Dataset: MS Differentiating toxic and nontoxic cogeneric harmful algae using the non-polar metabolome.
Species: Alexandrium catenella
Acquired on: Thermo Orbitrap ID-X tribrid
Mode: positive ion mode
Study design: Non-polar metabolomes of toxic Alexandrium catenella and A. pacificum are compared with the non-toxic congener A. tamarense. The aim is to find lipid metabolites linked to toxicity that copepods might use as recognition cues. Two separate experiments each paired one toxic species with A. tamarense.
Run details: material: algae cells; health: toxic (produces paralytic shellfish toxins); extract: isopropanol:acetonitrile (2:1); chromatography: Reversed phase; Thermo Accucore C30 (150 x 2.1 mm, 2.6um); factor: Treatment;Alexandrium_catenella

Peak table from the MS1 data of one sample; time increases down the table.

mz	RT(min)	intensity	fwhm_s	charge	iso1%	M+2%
1000.739	7.12	5.4e5	5	1	66	-
950.723	7.12	5.3e5	3	-	-	-
1039.750	7.12	5.1e5	2	-	-	-
1519.158	7.12	4.9e5	3	1	92	66
931.722	7.12	4.1e5	3	-	-	-
1058.817	7.13	3.5e6	3	1	80	-
1072.833	7.13	2.2e6	3	1	79	35
1341.079	7.13	1.9e6	3	1	96	45
950.838	7.13	1.7e6	3	1	68	-
1018.865	7.13	1.5e6	2	1	75	-
920.770	7.13	1.3e6	6	1	72	-
982.786	7.13	1.0e6	3	1	70	-
1032.880	7.13	9.6e5	6	-	-	-
914.173	7.13	5.0e5	4	-	-	-
1857.396	7.14	1.4e6	4	1	108	91
1808.386	7.14	8.0e5	2	-	-	-
1182.948	7.14	6.8e5	8	-	-	-
948.786	7.15	4.2e6	6	-	-	-
950.793	7.15	1.3e6	3	-	-	-
1299.032	7.15	8.8e5	5	1	107	-
902.723	7.15	7.9e5	4	-	-	-
881.606	7.15	5.4e5	5	-	-	-
914.709	7.16	2.1e6	7	-	-	-
595.472	7.16	1.9e6	5	1	45	-
927.719	7.16	1.5e6	4	1	87	-
569.457	7.16	1.4e6	4	-	-	-
894.247	7.16	7.0e5	3	-	-	-
895.263	7.16	4.3e5	3	-	-	-
1760.305	7.17	2.1e6	4	1	122	71
982.749	7.17	1.0e6	4	-	-	-
903.727	7.17	8.7e5	6	-	-	-
1183.951	7.17	6.7e5	3	-	-	-
1708.274	7.17	6.0e5	4	1	158	-
880.222	7.17	5.7e5	3	-	-	-
869.665	7.17	5.6e5	4	-	-	-
1197.967	7.17	5.4e5	5	-	-	-
1749.417	7.17	4.5e5	3	-	-	-
962.781	7.18	3.3e6	4	1	62	-
949.790	7.18	2.6e6	6	-	-	-
968.791	7.18	2.3e6	3	1	37	-
942.776	7.18	2.2e6	4	1	85	-
1734.290	7.18	2.2e6	4	1	128	73
945.610	7.18	1.4e6	4	1	83	-
849.680	7.18	1.3e6	3	-	-	-
907.621	7.18	1.1e6	4	1	45	-
983.753	7.18	1.1e6	4	-	-	-
1781.366	7.18	8.6e5	7	1	124	-
1006.843	7.18	8.1e5	5	1	77	-
879.233	7.18	7.6e5	4	-	-	-
1671.295	7.18	4.5e5	2	-	-	-
942.754	7.19	4.1e6	5	1	94	-
981.794	7.19	3.1e6	6	-	-	-
973.796	7.19	2.4e6	4	-	-	-
928.739	7.19	2.0e6	4	1	46	-
798.661	7.19	1.9e6	4	1	64	-
1024.854	7.19	1.4e6	4	1	71	-
848.677	7.19	1.3e6	5	-	-	-
1419.126	7.19	1.3e6	3	-	-	-
1038.870	7.19	8.5e5	4	-	-	-
889.768	7.19	7.5e5	2	-	-	-
1850.496	7.19	6.2e5	6	-	-	-
1006.828	7.19	5.6e5	7	-	-	-
998.838	7.19	5.2e5	3	-	-	-
838.750	7.20	2.4e6	4	1	45	-
173.449	7.20	2.2e6	6	-	-	-
864.765	7.21	3.7e6	4	1	57	24
933.715	7.21	1.1e6	7	1	50	-
869.721	7.21	7.5e5	2	-	-	-
980.791	7.22	4.5e6	6	-	-	-
1229.346	7.22	2.8e6	3	1	94	72
1035.820	7.22	2.6e6	2	-	-	-
959.731	7.22	2.4e6	4	1	60	22
1034.817	7.22	2.4e6	3	-	-	-
912.765	7.22	2.3e6	9	-	-	-
1048.833	7.22	1.8e6	2	1	85	-
1022.817	7.22	1.8e6	3	1	69	-
1883.413	7.22	1.7e6	3	1	172	-
969.694	7.22	9.9e5	2	-	-	-
825.680	7.22	9.3e5	6	-	-	-
982.800	7.22	6.9e5	7	-	-	-
1006.807	7.22	6.0e5	7	1	96	-
1890.378	7.22	5.7e5	3	-	-	-
903.746	7.22	4.6e5	4	-	-	-
1019.710	7.22	4.1e6	3	1	92	33
1042.786	7.22	3.1e6	3	1	65	31
956.782	7.22	1.9e6	4	-	-	-
1008.802	7.22	1.7e6	4	-	-	-
943.679	7.22	6.8e5	3	1	58	-
1070.817	7.22	6.1e5	3	1	64	-
908.770	7.23	3.9e6	4	1	77	22
922.771	7.23	2.6e6	4	1	70	21
922.786	7.23	1.9e6	4	-	-	-
992.849	7.23	1.5e6	4	1	59	-
843.647	7.23	1.1e6	3	-	-	-
906.776	7.23	1.0e6	4	1	87	-
1836.415	7.23	7.2e5	7	-	-	-
1886.429	7.24	2.1e6	4	1	77	-
824.677	7.24	1.7e6	6	-	-	-
744.654	7.24	1.2e6	3	1	47	-
856.703	7.24	1.2e6	3	1	69	-
721.578	7.24	1.0e6	4	1	61	-
1860.414	7.24	9.9e5	3	-	-	-
1006.865	7.24	9.3e5	3	1	58	85
772.685	7.24	9.2e5	3	-	-	-
919.758	7.24	7.8e5	4	-	-	-
743.634	7.24	6.1e5	4	1	71	-
896.733	7.24	4.8e5	3	-	-	-
913.769	7.25	1.4e6	7	1	41	-
1407.137	7.25	1.3e6	4	1	119	49
1587.296	7.25	1.0e6	2	1	110	71
909.637	7.25	7.9e5	4	-	-	-
1561.281	7.25	7.8e5	2	-	-	-
1891.387	7.25	6.2e5	3	-	-	-
966.811	7.25	6.1e5	5	-	-	-
1809.394	7.25	5.1e5	5	-	-	-
597.488	7.25	4.4e5	3	-	-	-
1733.365	7.26	4.6e6	3	1	129	78
867.648	7.26	4.5e6	4	1	51	21
850.692	7.26	2.0e6	5	-	-	-
1708.353	7.26	1.7e6	3	1	70	77
923.789	7.26	1.4e6	4	-	-	-
1764.337	7.26	9.6e5	4	1	121	-
1707.349	7.26	9.5e5	3	-	-	-
944.739	7.26	8.2e5	7	-	-	-
898.757	7.26	5.5e5	4	-	-	-
961.651	7.26	4.3e5	5	-	-	-
860.734	7.26	4.3e5	5	-	-	-
900.707	7.27	2.6e6	5	1	68	19
915.717	7.27	2.0e6	3	-	-	-
876.708	7.27	1.8e6	3	1	62	23
946.843	7.27	1.5e6	4	1	76	-
908.734	7.27	1.3e6	4	1	65	-
842.745	7.27	1.3e6	3	1	52	-
890.781	7.27	1.3e6	4	1	64	-
867.706	7.27	1.1e6	4	1	60	-
1738.321	7.27	1.1e6	3	1	105	58
1024.781	7.27	7.9e5	7	1	68	-
845.723	7.27	6.1e5	6	-	-	-
982.807	7.27	5.5e5	6	-	-	-
871.739	7.27	4.7e5	5	-	-	-
932.828	7.28	3.3e6	4	1	68	25
1376.952	7.28	2.7e6	4	1	67	42
868.760	7.28	2.3e6	3	1	52	-
906.812	7.28	2.1e6	5	1	72	23
1657.335	7.28	1.4e6	3	1	110	78
965.800	7.28	1.3e6	8	-	-	-
920.828	7.28	1.1e6	3	1	51	-
810.719	7.28	6.9e5	3	-	-	-
1663.293	7.28	5.8e5	2	-	-	-
760.622	7.28	5.4e5	5	-	-	-
1683.350	7.28	5.3e5	7	1	105	-
841.689	7.28	5.3e5	4	-	-	-
842.693	7.28	4.7e5	2	-	-	-
967.816	7.28	4.6e5	6	-	-	-
1550.131	7.28	4.2e5	4	-	-	-
495.441	7.28	4.2e5	3	-	-	-
1810.400	7.28	4.1e5	7	-	-	-
861.738	7.28	4.0e5	4	-	-	-
762.661	7.29	2.9e6	4	1	72	13
791.616	7.29	2.1e6	4	1	57	-
1421.153	7.29	1.4e6	3	1	90	78
886.750	7.29	1.2e6	5	1	46	-
1861.424	7.29	9.5e5	7	1	111	65
774.661	7.29	8.5e5	6	1	67	-
1452.984	7.29	6.6e5	4	1	123	-
996.801	7.29	4.9e5	4	-	-	-
436.342	7.29	4.6e5	7	-	-	-
870.755	7.30	4.5e6	4	1	58	25
995.710	7.30	3.5e6	3	1	64	25
882.755	7.30	2.7e6	4	1	54	-
1018.786	7.30	1.7e6	3	1	83	32
896.770	7.30	1.5e6	3	1	74	41
1912.447	7.30	7.5e5	3	-	-	-
817.632	7.30	7.4e5	4	1	65	-
832.739	7.30	7.2e5	3	-	-	-
698.630	7.30	5.2e5	2	-	-	-
1379.106	7.30	4.4e5	3	-	-	-
1867.387	7.30	4.0e5	3	-	-	-
983.790	7.30	4.0e5	3	-	-	-
1074.848	7.31	4.5e6	3	1	85	37
1045.725	7.31	4.2e6	3	1	58	27
824.713	7.31	1.6e6	3	1	62	-
1020.859	7.31	8.8e5	4	1	67	-
848.771	7.31	8.6e5	3	1	79	-
838.728	7.31	8.5e5	3	-	-	-
839.732	7.31	7.7e5	2	-	-	-
998.781	7.31	6.8e5	6	-	-	-
1914.461	7.31	5.2e5	7	-	-	-
969.773	7.31	3.9e5	3	-	-	-
1124.864	7.32	4.3e6	3	1	81	35
936.765	7.32	3.8e6	6	1	61	-
1068.801	7.32	2.9e6	3	1	63	27
964.796	7.32	2.1e6	8	-	-	-
764.677	7.32	2.0e6	3	1	50	-
1006.843	7.32	1.8e6	4	1	74	-
834.755	7.32	1.7e6	3	1	48	-
962.781	7.32	8.9e5	7	1	76	-
1402.968	7.32	8.0e5	4	-	-	-
952.739	7.32	7.9e5	4	1	56	-
980.828	7.32	7.8e5	4	1	81	-
754.635	7.32	7.0e5	3	-	-	-
1319.379	7.32	5.5e5	3	-	-	-
725.649	7.32	4.7e5	6	-	-	-
918.727	7.32	4.3e5	7	-	-	-
1032.859	7.32	4.1e5	2	-	-	-
1303.364	7.33	2.1e6	3	1	96	98
1416.030	7.33	7.2e5	3	1	92	59
1404.976	7.33	4.5e5	4	-	-	-
926.723	7.34	1.5e6	6	-	-	-
1888.448	7.34	9.1e5	3	1	90	-
1937.460	7.34	8.5e5	3	1	160	-
1762.400	7.34	1.8e6	3	-	-	-
869.663	7.34	1.4e6	5	1	59	-
1816.368	7.34	1.4e6	3	1	131	70
956.770	7.34	1.0e6	3	1	77	-
1305.386	7.34	6.3e5	3	-	-	-
921.774	7.34	5.3e5	5	-	-	-
1785.397	7.35	2.6e6	3	1	153	-
970.786	7.35	2.5e6	4	1	65	-
1735.382	7.35	1.6e6	3	1	114	-
1018.828	7.35	1.4e6	3	1	74	-
866.781	7.35	1.1e6	4	-	-	-
800.677	7.35	9.1e5	7	-	-	-
936.656	7.35	9.0e5	3	-	-	-
1327.063	7.35	8.6e5	4	1	105	60
1790.352	7.35	8.4e5	4	1	147	-
724.645	7.35	6.8e5	7	-	-	-
935.653	7.35	6.7e5	4	-	-	-
908.771	7.36	4.5e6	4	1	62	20
948.802	7.36	2.6e6	6	1	77	28
922.786	7.36	2.6e6	4	1	67	25
902.724	7.36	1.9e6	3	-	-	-
876.708	7.36	1.6e6	3	-	-	-
750.661	7.36	8.7e5	4	-	-	-
956.782	7.36	8.2e5	3	-	-	-
1711.377	7.36	8.1e5	4	-	-	-
956.754	7.36	5.2e5	4	-	-	-
893.743	7.36	4.7e5	4	1	89	-
850.692	7.37	2.5e6	3	1	56	14
978.870	7.37	1.5e6	3	1	77	-
934.807	7.37	1.0e6	3	1	52	-
1511.156	7.37	7.3e5	3	1	57	-
992.885	7.37	7.0e5	3	-	-	-
1563.143	7.37	5.0e5	4	1	115	-
913.747	7.38	2.0e6	4	-	-	-
1447.157	7.38	1.4e6	3	1	78	49
1685.366	7.38	1.2e6	3	1	108	53
936.823	7.38	1.0e6	3	-	-	-
1136.864	7.38	9.7e5	3	1	81	-
843.648	7.38	9.0e5	6	1	84	34
952.854	7.38	8.9e5	3	1	57	-
1543.112	7.38	8.4e5	4	1	86	-
458.420	7.38	5.5e5	8	-	-	-
844.739	7.38	5.1e5	3	-	-	-
966.869	7.38	5.0e5	3	-	-	-
1767.355	7.38	5.0e5	5	-	-	-
1660.353	7.38	5.0e5	3	1	89	90
1182.948	7.38	4.2e5	4	-	-	-
987.666	7.38	4.2e5	5	1	78	-
872.771	7.39	4.2e6	3	1	63	16
793.632	7.39	2.2e6	3	1	65	-
816.708	7.39	2.1e6	3	1	44	-
492.405	7.39	1.7e6	10	1	37	-
887.732	7.39	1.0e6	3	-	-	-
1186.901	7.39	8.4e5	9	1	91	46
1051.852	7.39	6.9e5	4	-	-	-
1691.325	7.39	4.9e5	2	-	-	-
1160.885	7.39	4.8e5	3	-	-	-
1151.884	7.39	4.7e5	3	-	-	-
801.680	7.39	4.2e5	8	-	-	-
968.761	7.40	4.1e6	3	-	-	-
978.755	7.40	3.2e6	3	1	79	32
845.663	7.40	9.9e5	3	1	60	-
1575.144	7.40	6.6e5	3	-	-	-
1537.172	7.40	4.7e5	2	-	-	-
842.715	7.41	4.0e6	5	1	18	-
910.786	7.41	3.5e6	4	1	72	24
919.758	7.41	3.2e6	3	-	-	-
925.805	7.41	1.3e6	3	-	-	-
1644.124	7.41	8.8e5	2	1	124	61
1712.385	7.41	8.2e5	7	-	-	-
868.739	7.41	7.2e5	2	-	-	-
869.742	7.41	6.9e5	4	-	-	-
1768.366	7.41	4.2e5	2	-	-	-
1505.015	7.42	2.7e6	4	1	111	56
946.785	7.42	1.6e6	4	-	-	-
956.791	7.43	1.2e6	8	-	-	-
1819.387	7.43	1.1e6	6	1	77	-
1868.399	7.43	9.1e5	4	1	110	-
545.456	7.43	6.8e5	5	-	-	-
1794.378	7.43	6.3e5	6	-	-	-
1763.410	7.44	3.9e6	3	1	95	73
996.801	7.44	3.5e6	5	1	74	-
712.645	7.44	1.3e6	3	-	-	-
981.765	7.44	1.2e6	4	1	71	-
1216.386	7.44	1.0e6	3	1	94	-
983.790	7.44	1.0e6	4	-	-	-
1405.111	7.44	8.1e5	4	-	-	-
983.810	7.44	5.3e5	7	-	-	-
1845.400	7.44	4.8e5	5	-	-	-
852.708	7.45	2.3e6	4	1	58	-
1308.019	7.45	1.8e6	4	1	48	-
1761.395	7.45	1.7e6	4	1	127	-
595.472	7.45	1.5e6	2	1	43	-
912.766	7.45	8.0e5	5	-	-	-
989.826	7.45	7.7e5	4	-	-	-
961.668	7.45	6.8e5	7	1	64	-
932.588	7.45	6.2e5	4	-	-	-
948.997	7.45	6.1e5	4	-	-	-
1219.386	7.45	4.4e5	3	-	-	-
1787.411	7.45	4.2e6	4	1	114	103
928.739	7.45	3.5e6	5	1	72	-
1785.397	7.45	2.1e6	2	1	101	-
173.448	7.45	1.8e6	5	-	-	-
1307.016	7.45	1.3e6	4	-	-	-
931.750	7.45	9.5e5	5	-	-	-
1842.383	7.45	8.0e5	4	1	120	102
1034.838	7.45	6.9e5	8	-	-	-
826.692	7.46	3.1e6	3	1	37	-
895.679	7.46	2.3e6	4	-	-	-
173.449	7.46	2.3e6	4	-	-	-
1714.399	7.46	1.3e6	4	1	48	-
866.781	7.46	1.2e6	4	1	73	-
921.694	7.46	1.1e6	3	-	-	-
1889.459	7.46	7.7e5	3	1	103	87
1686.370	7.46	6.1e5	3	-	-	-
1027.816	7.46	5.6e5	4	-	-	-
897.752	7.46	5.6e5	3	-	-	-
1379.382	7.46	5.2e5	5	-	-	-
902.723	7.47	3.6e6	4	1	54	-
892.797	7.47	3.3e6	4	1	73	23
1036.833	7.47	1.3e6	6	1	81	-
982.786	7.47	1.1e6	5	-	-	-
982.807	7.47	8.8e5	7	-	-	-
1870.405	7.47	7.5e5	6	-	-	-
1106.838	7.47	4.7e5	4	-	-	-
1544.093	7.48	2.8e6	4	1	116	52
1737.396	7.48	2.0e6	3	1	113	81
1018.786	7.48	2.0e6	4	1	69	28
1687.379	7.48	1.1e6	2	-	-	-
1050.848	7.48	8.5e5	7	-	-	-
1035.842	7.48	7.0e5	8	-	-	-
886.692	7.48	5.9e5	2	-	-	-
1578.162	7.48	4.9e5	4	-	-	-
1068.801	7.49	3.2e6	4	1	62	36
893.663	7.49	1.9e6	6	-	-	-
1430.046	7.49	1.4e6	4	1	110	43
808.739	7.49	1.0e6	4	1	63	-
957.795	7.49	8.4e5	8	-	-	-
870.755	7.49	7.7e5	3	-	-	-
1571.994	7.49	7.5e5	4	-	-	-
1409.939	7.49	5.7e5	2	-	-	-
1916.479	7.49	5.5e5	2	-	-	-
1160.885	7.49	4.5e5	2	-	-	-
478.389	7.50	3.7e6	6	-	-	-
764.677	7.50	3.3e6	4	1	35	17
819.648	7.50	2.5e6	3	1	57	-
842.724	7.50	2.5e6	2	1	62	-
815.547	7.50	2.1e6	4	1	67	-
776.677	7.50	1.9e6	4	1	52	-
1062.848	7.50	1.9e6	4	1	104	33
1076.864	7.50	1.3e6	3	1	107	-
997.726	7.50	1.0e6	3	1	86	-
1431.000	7.50	7.4e5	2	1	75	-
822.755	7.50	6.5e5	3	-	-	-
834.755	7.50	6.1e5	2	-	-	-
902.652	7.50	5.7e5	3	-	-	-
1744.360	7.50	4.2e5	2	-	-	-
738.661	7.51	4.3e6	4	1	48	16
734.588	7.51	1.2e6	4	1	32	-
971.710	7.51	7.5e5	5	-	-	-
1051.852	7.51	6.3e5	3	-	-	-
1004.849	7.51	5.8e5	2	-	-	-
1738.498	7.51	5.4e5	2	-	-	-
1021.805	7.51	5.1e5	2	-	-	-
1020.880	7.51	4.7e5	3	-	-	-
493.408	7.51	4.3e5	4	-	-	-
786.701	7.51	4.3e5	2	-	-	-
966.812	7.51	3.9e5	4	-	-	-
923.854	7.52	1.5e6	4	1	45	-
1407.138	7.52	5.6e5	3	-	-	-
897.694	7.53	3.3e6	3	1	57	23
871.679	7.53	2.5e6	3	1	64	21
836.749	7.53	1.8e6	3	1	62	-
479.392	7.53	1.3e6	6	-	-	-
936.766	7.53	1.2e6	6	1	66	-
1797.402	7.53	6.6e5	3	-	-	-
938.874	7.53	4.8e5	3	-	-	-
921.694	7.54	4.4e6	3	1	65	18
976.833	7.54	4.3e6	4	1	83	24
950.817	7.54	3.7e6	12	1	69	-
920.770	7.54	2.5e6	3	1	53	-
988.824	7.54	2.1e6	3	-	-	-
974.875	7.54	1.2e6	4	1	72	27
1867.474	7.54	8.5e5	3	1	103	-
1591.175	7.54	6.4e5	5	-	-	-
878.724	7.55	3.9e6	4	1	55	21
970.786	7.55	3.2e6	3	1	59	-
960.859	7.55	2.4e6	4	1	69	31
1444.062	7.55	1.8e6	4	1	94	58
